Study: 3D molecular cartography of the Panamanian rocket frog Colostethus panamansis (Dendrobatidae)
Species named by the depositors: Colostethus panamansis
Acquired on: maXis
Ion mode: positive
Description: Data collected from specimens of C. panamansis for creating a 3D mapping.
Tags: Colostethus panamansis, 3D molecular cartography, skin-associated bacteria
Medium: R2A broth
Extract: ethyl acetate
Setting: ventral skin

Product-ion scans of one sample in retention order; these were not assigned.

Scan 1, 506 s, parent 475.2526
120.0816 8
123.9792 6
152.0714 8
174.0887 18
175.0936 12
202.9724 6
220.9846 7
227.1370 21
228.1419 8
229.0490 7
247.1489 6
248.1627 8
249.1205 100
250.1220 10
251.0800 98
256.0013 6
256.9992 10
258.9918 7
267.0823 9
267.1281 40
268.1350 9
269.0879 16
281.0854 8
303.0624 8
311.9443 7
317.1017 17
319.1238 7
353.1352 6
361.2020 7
373.1456 9
376.0335 7
389.0267 8
389.0726 6
395.0359 9
419.0949 6
438.1984 7

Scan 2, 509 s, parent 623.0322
248.9776 4
269.9374 5
289.9426 7
290.9272 4
291.9386 4
311.9459 4
329.9567 4
331.9530 10
351.9593 7
353.9568 5
373.9634 5
393.9710 21
395.9655 4
413.9746 12
415.9707 13
455.9876 21
457.9822 4
475.9948 23
477.9890 34
478.9918 7
540.0057 85
541.0068 12
558.0155 27
623.0327 100

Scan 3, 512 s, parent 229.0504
125.0709 21
153.1013 10
181.0970 100
182.1001 12

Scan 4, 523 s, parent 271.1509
99.0599 5
108.0427 8
108.0920 8
111.1145 8
114.1166 8
121.0624 6
130.9826 6
144.0378 5
144.0873 6
153.0643 7
165.0134 6
165.1403 5
166.1170 8
171.0344 7
178.0900 7
183.1482 5
186.0027 5
200.0196 7
202.9343 5
211.1432 100
212.1473 22
215.1074 6
217.0686 5
223.0173 5
241.0269 9
243.0028 15
243.0549 5
244.0035 5
249.0890 7
251.1258 5
255.0561 6
256.9998 5
259.0394 5

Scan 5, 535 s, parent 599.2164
279.0966 6
301.0735 18
302.0709 6
321.1320 100
322.1331 16
323.0546 14
341.0760 4

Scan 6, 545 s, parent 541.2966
101.0599 8
123.0423 9
157.0949 6
159.0769 6
185.0778 7
191.0850 8
198.0610 6
229.1141 6
251.0423 6
253.0992 6
265.0666 13
280.9225 7
286.1490 7
287.0560 7
297.0992 8
297.1469 6
300.1434 6
301.0767 22
303.1048 6
308.1133 6
308.1589 10
315.1496 6
318.9962 6
325.1968 6
336.9611 7
339.1167 7
342.1140 6
351.0160 6
366.9773 6
430.7388 6
435.8998 6
452.1306 6
480.9514 6
527.0635 7
538.2420 9
541.2998 100

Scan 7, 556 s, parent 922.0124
141.0961 7
151.0289 6
221.0726 8
241.2300 6
243.1349 6
253.1466 6
281.0192 6
290.1528 6
297.1284 6
327.1335 6
329.1380 6
344.0114 6
362.0087 6
395.8059 8
446.9843 6
497.4435 6
505.9679 7
523.3080 10
550.9066 6
577.7261 6
583.6175 6
587.3484 7
615.2411 6
622.2949 10
663.0773 8
701.5196 6
713.6006 7
724.5269 7
727.8172 8
754.6125 7
782.4659 7
783.1528 7
863.0037 6
894.2919 6
919.7723 12
922.0013 100

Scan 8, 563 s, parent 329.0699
132.9971 5
151.0089 7
160.9922 5
169.0131 9
175.0047 11
178.9999 6
181.0190 4
183.0341 5
184.0011 5
187.0245 18
188.0321 5
193.0169 10
193.9863 5
197.0130 8
205.0401 14
211.0038 5
211.0281 20
211.9987 8
213.0596 8
215.0234 10
225.9746 5
229.0374 100
247.0477 12
329.0685 28

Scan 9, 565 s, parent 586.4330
110.0790 3
125.1078 2
151.1469 2
166.0640 2
189.1181 2
195.1133 2
212.1955 3
222.1278 2
233.1087 2
233.2048 2
235.1173 36
236.1212 4
237.1331 11
250.1251 2
277.0949 2
287.0324 2
295.1422 4
309.0573 2
318.9982 2
323.1087 2
325.0438 2
349.1219 2
417.8540 2
447.3710 2
453.0539 2
461.3790 6
462.3835 2
492.1295 2
500.3404 2
546.3846 2
556.2869 2
558.0087 7
569.4061 6
570.4131 5
571.4222 3
586.4300 100

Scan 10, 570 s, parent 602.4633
110.0724 2
166.0598 1
178.1354 1
223.1527 1
234.1211 2
251.1496 24
252.1523 4
461.3858 4
574.4720 1
585.4315 5
586.4396 2
587.4480 1
602.4641 100

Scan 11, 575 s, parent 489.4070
110.1047 8
135.0792 16
160.0473 6
164.0526 5
167.0836 6
176.0637 6
182.1158 5
186.0526 7
187.1022 7
188.0791 6
210.1029 6
225.0920 7
231.0578 6
233.0097 6
235.1227 7
247.0750 10
266.1360 7
287.2592 6
320.7494 7
328.3665 5
369.2762 8
385.0282 6
400.2220 5
411.0185 7
426.2675 7
426.3490 6
444.3471 100
445.3068 9
445.3497 33
446.2077 7
446.3514 17
454.2558 7
471.1750 6
471.3737 6
487.3198 5
489.4111 38

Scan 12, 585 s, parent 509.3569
107.0499 7
160.0859 7
165.1676 7
166.0345 7
173.0976 12
181.0252 7
190.1206 7
208.0360 8
209.1169 7
221.1231 7
223.1925 6
234.1124 9
235.1617 8
237.1244 7
249.1136 6
253.1637 6
256.9990 6
259.1361 7
265.1374 6
266.1723 100
267.0915 8
267.1739 28
269.1821 8
276.1573 20
277.1487 8
318.1594 11
322.1155 6
323.9761 6
340.1420 7
348.9985 7
362.1519 6
389.3040 6
445.3598 7
462.1328 6
466.0737 6
493.1971 7
